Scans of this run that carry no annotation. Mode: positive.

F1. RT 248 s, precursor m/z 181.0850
88.931   0.78 | 95.088   1.00 | 97.990   0.74 | 111.972   0.80 | 113.988   0.95 | 128.977   0.47 | 133.101   0.25 | 141.053   0.50 | 141.958   0.71 | 143.996   0.88 | 151.108   0.76 | 156.144   0.80 | 163.126   0.68 | 171.217   0.18 | 174.065   0.61

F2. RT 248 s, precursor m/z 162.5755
97.990   0.25 | 102.972   0.48 | 116.001   0.36 | 125.988   0.45 | 135.078   0.25 | 137.056   0.66 | 137.075   0.23 | 143.995   1.00 | 145.099   0.59 | 160.076   0.41

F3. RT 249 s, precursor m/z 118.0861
99.833   0.03 | 99.954   0.11 | 106.693   0.09 | 118.088   1.00

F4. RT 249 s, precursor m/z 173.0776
109.100   0.42 | 131.927   0.05 | 131.970   0.39 | 132.000   0.54 | 145.067   0.26 | 149.004   0.30 | 150.939   0.25 | 151.059   0.53 | 154.069   0.09 | 156.975   0.36 | 173.081   1.00

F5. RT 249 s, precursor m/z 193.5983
93.073   0.46 | 111.080   0.50 | 121.098   0.24 | 123.110   0.17 | 135.113   0.46 | 139.021   0.40 | 140.997   0.50 | 151.069   0.47 | 160.075   1.00 | 161.076   0.46 | 172.090   0.74 | 174.944   0.36 | 175.039   0.47 | 181.012   0.29 | 183.029   0.46

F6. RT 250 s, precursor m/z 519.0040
157.079   0.31 | 173.075   0.28 | 197.017   0.51 | 237.119   0.44 | 246.148   0.41 | 247.032   0.34 | 249.005   0.30 | 249.146   0.33 | 250.144   0.37 | 256.084   0.40 | 272.960   0.29 | 279.901   0.28 | 293.165   1.00 | 294.177   0.33 | 313.096   0.25 | 335.136   0.31 | 352.135   0.28 | 366.157   0.51 | 378.064   0.30 | 382.102   0.24 | 393.112   0.29 | 395.481   0.44 | 411.739   0.44 | 422.037   0.23 | 448.196   0.32 | 498.489   0.47 | 498.996   0.26 | 507.482   0.28

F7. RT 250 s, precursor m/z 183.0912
95.084   0.34 | 97.967   0.30 | 99.946   0.41 | 102.982   0.30 | 106.958   0.28 | 113.965   0.39 | 114.954   0.37 | 115.981   0.41 | 116.968   0.32 | 125.983   0.40 | 128.944   0.27 | 130.970   0.19 | 135.051   0.14 | 141.959   0.73 | 142.965   0.28 | 149.067   0.50 | 151.076   0.44 | 151.110   0.48 | 153.025   0.43 | 153.934   0.33 | 154.064   0.23 | 154.141   0.30 | 155.043   0.25 | 156.140   1.00 | 159.983   0.37 | 160.978   0.34 | 162.072   0.65

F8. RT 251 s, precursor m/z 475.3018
103.926   0.19 | 191.979   0.17 | 205.022   0.17 | 231.907   0.23 | 232.092   0.20 | 236.088   0.26 | 248.847   0.26 | 249.143   1.00 | 250.146   0.45 | 257.135   0.17 | 267.002   0.11 | 282.999   0.16 | 291.110   0.27 | 295.191   0.34 | 298.101   0.27 | 307.169   0.26 | 339.891   0.28 | 342.970   0.20 | 372.837   0.26 | 383.040   0.32 | 413.096   0.14 | 426.508   0.19 | 438.073   0.21 | 441.041   0.27 | 451.236   0.18 | 455.155   0.23 | 455.185   0.21 | 473.307   0.21

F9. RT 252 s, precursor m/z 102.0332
79.017   1.00 | 84.958   0.36 | 88.026   0.14 | 89.027   0.46 | 97.028   0.55 | 100.030   0.47

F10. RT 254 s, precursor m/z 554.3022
90.065   0.27 | 155.097   0.29 | 157.124   0.16 | 217.017   0.14 | 233.138   0.18 | 258.019   0.17 | 262.976   0.15 | 278.188   1.00 | 278.244   0.11 | 279.191   0.15 | 284.070   0.16 | 311.006   0.16 | 336.061   0.25 | 339.108   0.16 | 359.255   0.21 | 362.916   0.19 | 363.128   0.16 | 390.162   0.24 | 392.175   0.22 | 456.165   0.16 | 471.134   0.11 | 493.257   0.16 | 508.813   0.10 | 509.374   0.12 | 519.506   0.10 | 526.129   0.10 | 540.498   0.21 | 551.391   0.16

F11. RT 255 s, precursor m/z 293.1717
107.069   0.17 | 115.040   0.16 | 139.023   0.14 | 141.857   0.09 | 157.051   1.00 | 158.054   0.15 | 161.056   0.15 | 161.074   0.16 | 162.014   0.13 | 162.110   0.20 | 192.057   0.18 | 193.097   0.11 | 199.059   0.15 | 200.031   0.13 | 202.915   0.13 | 203.091   0.40 | 213.081   0.23 | 231.089   0.13 | 233.025   0.09 | 256.157   0.15 | 260.172   0.22 | 275.138   0.17 | 275.247   0.20 | 277.132   0.22 | 277.213   0.13 | 293.169   0.75

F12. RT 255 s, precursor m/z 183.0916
88.929   0.35 | 97.967   1.00 | 113.134   0.44 | 126.050   0.35 | 131.020   0.41 | 137.094   0.51 | 141.960   0.75 | 148.037   0.54 | 149.130   0.50 | 151.073   0.46 | 151.120   0.48 | 153.022   0.49 | 153.069   0.25 | 156.139   0.91 | 157.990   0.12 | 159.973   0.93 | 165.090   0.13 | 168.102   0.52 | 170.077   0.51 | 171.033   0.31 | 172.085   0.40 | 178.985   0.35 | 180.844   0.13 | 181.079   0.13

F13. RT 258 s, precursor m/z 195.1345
95.090   0.72 | 111.080   0.54 | 133.935   0.60 | 151.108   0.60 | 153.007   0.65 | 155.075   0.79 | 160.075   0.76 | 172.090   1.00 | 177.089   0.62 | 177.984   0.40 | 181.103   0.19 | 182.054   0.69 | 182.089   0.79 | 183.083   0.85 | 183.199   0.56 | 184.037   0.40 | 195.133   0.77

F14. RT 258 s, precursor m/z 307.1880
117.086   0.58 | 147.918   0.23 | 161.053   0.36 | 163.030   0.31 | 179.057   0.07 | 209.078   0.46 | 216.004   0.26 | 220.058   0.43 | 222.771   0.11 | 238.078   0.16 | 249.149   1.00 | 250.147   0.42 | 264.328   0.05 | 286.108   0.38 | 307.191   0.65

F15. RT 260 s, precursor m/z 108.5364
87.114   0.06 | 91.047   0.12 | 97.517   0.14 | 98.513   1.00 | 98.704   0.03

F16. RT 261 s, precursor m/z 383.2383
119.093   0.53 | 124.939   0.06 | 157.017   0.43 | 157.085   1.00 | 158.088   0.13 | 166.998   0.53 | 175.990   0.31 | 191.003   0.18 | 207.976   0.41 | 237.140   0.50 | 241.205   0.48 | 257.160   0.42 | 271.193   0.55 | 280.123   0.80 | 285.187   0.32 | 287.114   0.48 | 295.191   0.46 | 295.235   0.50 | 301.154   0.52 | 320.121   0.55 | 326.067   0.06 | 329.158   0.17 | 331.213   0.50 | 341.234   0.35 | 350.153   0.37 | 354.219   0.53 | 379.186   0.30

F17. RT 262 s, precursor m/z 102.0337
79.016   0.86 | 84.961   0.39 | 88.021   1.00 | 97.024   0.49 | 100.030   0.46

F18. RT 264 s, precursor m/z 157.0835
115.973   0.30 | 116.035   0.11 | 129.072   0.23 | 133.840   0.25 | 144.049   0.33 | 157.084   1.00

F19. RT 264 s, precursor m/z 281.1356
83.053   0.19 | 130.999   0.13 | 153.123   0.12 | 175.147   0.13 | 177.160   0.11 | 181.154   0.02 | 193.088   0.10 | 195.071   0.09 | 256.778   0.06 | 260.102   0.15 | 272.169   0.14 | 275.152   0.05 | 279.146   0.12 | 279.188   0.11 | 281.137   1.00

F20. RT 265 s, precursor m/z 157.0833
95.045   0.12 | 102.088   0.10 | 115.962   0.06 | 117.041   0.09 | 133.049   0.20 | 139.108   0.11 | 139.922   0.01 | 148.856   0.02 | 157.084   1.00

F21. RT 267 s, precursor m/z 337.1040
157.087   0.37 | 161.864   0.09 | 201.013   0.19 | 213.072   0.39 | 233.104   0.26 | 256.023   0.13 | 271.186   0.29 | 293.131   0.30 | 294.174   0.43 | 295.170   0.45 | 296.141   0.37 | 298.139   0.35 | 299.111   0.24 | 310.141   0.28 | 319.275   0.19 | 320.285   0.15 | 337.104   1.00

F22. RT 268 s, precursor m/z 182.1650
97.967   0.19 | 113.134   0.52 | 125.032   0.18 | 135.076   0.28 | 141.960   0.97 | 142.965   0.85 | 151.127   0.68 | 153.123   0.48 | 156.002   0.48 | 156.138   0.72 | 157.975   0.61 | 159.965   0.52 | 160.072   0.58 | 164.906   0.22 | 170.088   0.77 | 172.081   1.00

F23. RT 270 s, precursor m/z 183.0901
95.090   0.44 | 97.969   0.42 | 99.958   0.09 | 113.963   1.00 | 123.121   0.35 | 128.049   0.33 | 130.983   0.43 | 136.952   0.24 | 140.052   0.43 | 140.947   0.32 | 140.990   0.27 | 141.962   0.79 | 141.983   0.46 | 142.968   0.28 | 156.138   0.46 | 157.950   0.10 | 161.999   0.09 | 165.139   0.35

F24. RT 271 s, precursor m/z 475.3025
98.975   0.28 | 101.058   0.41 | 169.001   0.35 | 196.106   0.37 | 201.078   0.33 | 215.021   0.20 | 245.111   0.47 | 249.146   1.00 | 250.147   0.25 | 251.123   0.40 | 252.041   0.43 | 253.140   0.21 | 253.210   0.42 | 255.146   0.38 | 259.170   0.35 | 271.120   0.24 | 282.956   0.40 | 297.095   0.40 | 313.198   0.19 | 320.118   0.26 | 373.905   0.26 | 418.178   0.23 | 435.265   0.34 | 438.086   0.40 | 441.705   0.31 | 445.088   0.29 | 446.998   0.47 | 455.249   0.35

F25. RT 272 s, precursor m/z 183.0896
81.070   0.36 | 90.946   0.34 | 97.969   0.37 | 104.054   0.13 | 106.937   0.33 | 114.958   0.28 | 131.968   0.32 | 140.007   0.04 | 141.961   0.43 | 143.996   0.28 | 153.059   0.08 | 153.202   0.09 | 156.109   0.29 | 156.140   0.68 | 159.967   1.00 | 160.074   0.51 | 163.053   0.30 | 165.085   0.33 | 171.845   0.20 | 171.882   0.17 | 172.082   0.44 | 178.088   0.04 | 180.019   0.37 | 181.210   0.19

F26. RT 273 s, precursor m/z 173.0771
95.084   0.21 | 100.073   0.24 | 113.058   0.23 | 114.089   0.37 | 123.042   0.07 | 131.929   0.26 | 132.001   0.33 | 134.981   0.17 | 145.067   0.23 | 149.939   0.10 | 150.034   0.20 | 154.964   0.18 | 155.955   0.21 | 166.093   0.09 | 173.076   1.00

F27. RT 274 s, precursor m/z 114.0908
95.043   0.04 | 114.091   1.00

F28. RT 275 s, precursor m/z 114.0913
96.081   0.18 | 114.092   1.00

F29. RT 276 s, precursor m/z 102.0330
79.018   0.61 | 84.961   0.50 | 88.023   1.00 | 91.027   0.56 | 91.072   0.16 | 97.028   0.78

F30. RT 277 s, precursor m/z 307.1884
135.122   0.55 | 141.051   0.44 | 161.062   0.33 | 176.090   0.32 | 178.040   0.47 | 193.083   0.40 | 193.138   0.50 | 248.202   0.35 | 249.145   0.45 | 250.154   0.33 | 271.143   0.38 | 289.169   0.48 | 292.145   0.33 | 307.186   1.00

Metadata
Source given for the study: Homo sapiens
Acquired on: maXis
Run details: method: UPLC-Q-TOF maXis positive mode; material: personal beauty product
Study: Personal Beauty products used during T0 and T7-T9
